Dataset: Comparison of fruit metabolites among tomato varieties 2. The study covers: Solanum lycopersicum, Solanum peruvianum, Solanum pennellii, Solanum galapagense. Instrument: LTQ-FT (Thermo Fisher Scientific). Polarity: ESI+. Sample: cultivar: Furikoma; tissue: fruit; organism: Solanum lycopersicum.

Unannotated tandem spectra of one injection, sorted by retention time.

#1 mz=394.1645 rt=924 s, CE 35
162.080 (72), 230.037 (63), 248.121 (333), 265.094 (999), 319.106 (107)

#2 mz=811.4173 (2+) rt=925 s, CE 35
665.935 (59), 666.584 (107), 680.272 (457), 680.983 (135), 710.857 (63), 722.918 (113), 728.161 (55), 736.906 (999), 737.851 (59), 788.332 (136), 788.964 (86), 793.637 (91), 1066.403 (72), 1164.613 (77), 1165.575 (139), 1166.560 (57), 1222.502 (60)

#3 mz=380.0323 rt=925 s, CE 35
311.949 (999)

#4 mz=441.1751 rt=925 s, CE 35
129.055 (64), 203.149 (490), 221.195 (82), 229.095 (60), 247.091 (904), 248.155 (60), 334.088 (51), 362.230 (51), 374.810 (103), 410.113 (98), 410.838 (46), 419.252 (999), 432.295 (879)

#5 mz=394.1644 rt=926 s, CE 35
162.086 (61), 230.076 (59), 248.016 (355), 265.119 (999), 319.106 (98)

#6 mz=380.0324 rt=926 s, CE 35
311.926 (999)

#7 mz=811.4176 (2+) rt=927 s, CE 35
666.537 (95), 679.905 (85), 680.518 (364), 722.908 (140), 728.156 (54), 736.939 (999), 737.939 (48), 788.495 (180), 793.530 (92), 1066.409 (69), 1164.513 (67), 1165.514 (151), 1222.567 (63)

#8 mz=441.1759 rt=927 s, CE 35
129.006 (42), 177.148 (40), 203.180 (527), 221.167 (119), 247.108 (699), 248.134 (72), 353.181 (43), 362.411 (54), 374.690 (138), 390.750 (105), 410.150 (85), 410.863 (56), 419.279 (999), 432.170 (814), 432.867 (148)

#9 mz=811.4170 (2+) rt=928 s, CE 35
666.157 (151), 667.020 (58), 680.192 (575), 680.978 (198), 722.778 (125), 723.463 (48), 728.214 (54), 736.760 (999), 737.503 (431), 788.515 (321), 793.331 (45), 794.066 (110), 1065.427 (44), 1066.386 (50), 1164.409 (77), 1165.450 (191), 1166.547 (64), 1222.566 (101)

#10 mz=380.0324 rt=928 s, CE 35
311.948 (999)

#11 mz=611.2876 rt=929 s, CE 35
195.046 (115), 196.138 (93), 236.142 (56), 237.152 (65), 365.203 (47), 366.208 (72), 367.192 (110), 368.185 (43), 369.243 (81), 370.295 (80), 397.254 (332), 398.259 (640), 399.260 (870), 436.137 (48), 437.151 (123), 438.161 (126), 448.225 (200), 449.203 (590), 450.268 (999), 579.301 (478), 593.296 (72), 594.202 (50)

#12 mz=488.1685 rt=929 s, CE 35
179.048 (72), 181.121 (47), 308.098 (999)

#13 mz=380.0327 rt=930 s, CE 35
311.908 (999)

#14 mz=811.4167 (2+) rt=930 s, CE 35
666.270 (92), 680.230 (395), 681.031 (119), 722.922 (113), 736.958 (999), 737.973 (61), 788.497 (165), 794.012 (43), 1065.404 (41), 1066.550 (50), 1164.419 (44), 1165.491 (155), 1166.419 (51), 1222.517 (69)

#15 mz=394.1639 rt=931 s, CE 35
162.021 (99), 247.171 (123), 248.058 (329), 265.140 (999), 319.222 (85)

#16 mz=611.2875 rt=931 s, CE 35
195.060 (138), 196.162 (111), 197.157 (51), 236.227 (59), 237.277 (65), 365.204 (41), 366.230 (110), 367.201 (146), 369.193 (73), 370.226 (99), 397.246 (419), 398.246 (749), 399.266 (853), 436.180 (57), 437.236 (125), 438.208 (147), 448.177 (174), 449.234 (738), 450.297 (999), 578.399 (70), 579.332 (467), 593.250 (59), 594.320 (54)

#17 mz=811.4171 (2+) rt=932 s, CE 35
666.287 (106), 680.248 (429), 680.942 (155), 722.826 (93), 727.774 (46), 736.954 (999), 737.945 (48), 788.337 (125), 788.968 (61), 793.653 (93), 1065.466 (47), 1066.492 (53), 1164.542 (56), 1165.560 (163), 1166.541 (56), 1222.600 (56)

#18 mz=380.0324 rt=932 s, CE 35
311.928 (999)

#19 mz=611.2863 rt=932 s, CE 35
195.159 (137), 196.105 (83), 197.223 (70), 236.134 (56), 237.236 (66), 365.339 (76), 366.226 (99), 367.251 (70), 368.234 (48), 369.256 (50), 370.176 (75), 397.278 (354), 398.242 (619), 399.318 (791), 436.373 (41), 437.283 (81), 438.204 (144), 448.244 (143), 449.223 (609), 450.218 (999), 579.290 (423), 593.221 (70), 594.190 (47)

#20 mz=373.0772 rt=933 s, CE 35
163.082 (110), 193.026 (156), 211.001 (98), 213.235 (108), 228.917 (91), 244.068 (243), 275.220 (999), 276.199 (116), 293.230 (154), 295.027 (148), 298.131 (50), 313.281 (131), 314.193 (428), 319.160 (77), 328.143 (121), 329.368 (92), 330.193 (116), 338.254 (70), 344.717 (79), 354.764 (919)

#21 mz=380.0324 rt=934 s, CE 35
311.935 (999)

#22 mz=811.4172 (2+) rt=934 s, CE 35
666.393 (134), 679.868 (80), 680.475 (448), 722.948 (146), 728.153 (58), 736.908 (999), 788.335 (130), 789.051 (64), 793.622 (75), 1066.502 (57), 1164.656 (89), 1165.580 (146), 1166.567 (46), 1222.501 (57)

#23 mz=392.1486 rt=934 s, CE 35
245.125 (999), 263.099 (155), 317.190 (57)

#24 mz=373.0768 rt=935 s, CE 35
116.922 (210), 138.039 (175), 145.065 (386), 163.056 (156), 164.082 (999), 211.092 (155), 216.950 (183), 226.920 (456), 229.006 (209), 230.988 (254), 242.096 (553), 257.167 (149), 298.338 (349), 310.297 (214), 311.298 (135), 313.064 (183), 314.303 (283), 326.027 (491), 327.102 (878), 328.037 (265), 329.221 (942), 330.373 (310), 337.182 (287), 341.353 (425), 345.002 (141), 354.423 (243), 355.244 (944), 357.993 (126)

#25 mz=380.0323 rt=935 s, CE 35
311.944 (999)

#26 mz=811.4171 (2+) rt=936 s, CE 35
666.485 (130), 679.835 (94), 680.518 (497), 722.990 (135), 736.807 (999), 737.516 (197), 788.523 (186), 793.253 (47), 794.034 (55), 1066.458 (73), 1164.634 (70), 1165.569 (171), 1166.584 (41), 1222.529 (63)

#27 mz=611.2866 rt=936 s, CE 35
195.096 (127), 196.120 (85), 236.288 (61), 237.211 (41), 366.357 (114), 367.238 (96), 369.284 (63), 370.341 (99), 397.219 (402), 398.241 (642), 399.324 (867), 436.176 (54), 437.182 (107), 438.315 (97), 448.250 (200), 449.250 (631), 450.223 (999), 579.403 (402), 594.274 (66)

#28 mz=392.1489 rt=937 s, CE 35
245.109 (999), 263.152 (151), 317.101 (47), 374.094 (47)

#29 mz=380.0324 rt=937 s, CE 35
311.947 (999)

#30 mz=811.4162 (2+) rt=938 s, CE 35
666.279 (111), 680.241 (456), 680.984 (129), 722.767 (129), 723.476 (54), 727.852 (44), 728.719 (50), 736.785 (999), 737.451 (295), 788.513 (230), 793.607 (102), 802.161 (41), 1065.659 (45), 1066.500 (56), 1164.622 (98), 1165.546 (205), 1166.554 (62), 1222.581 (82)
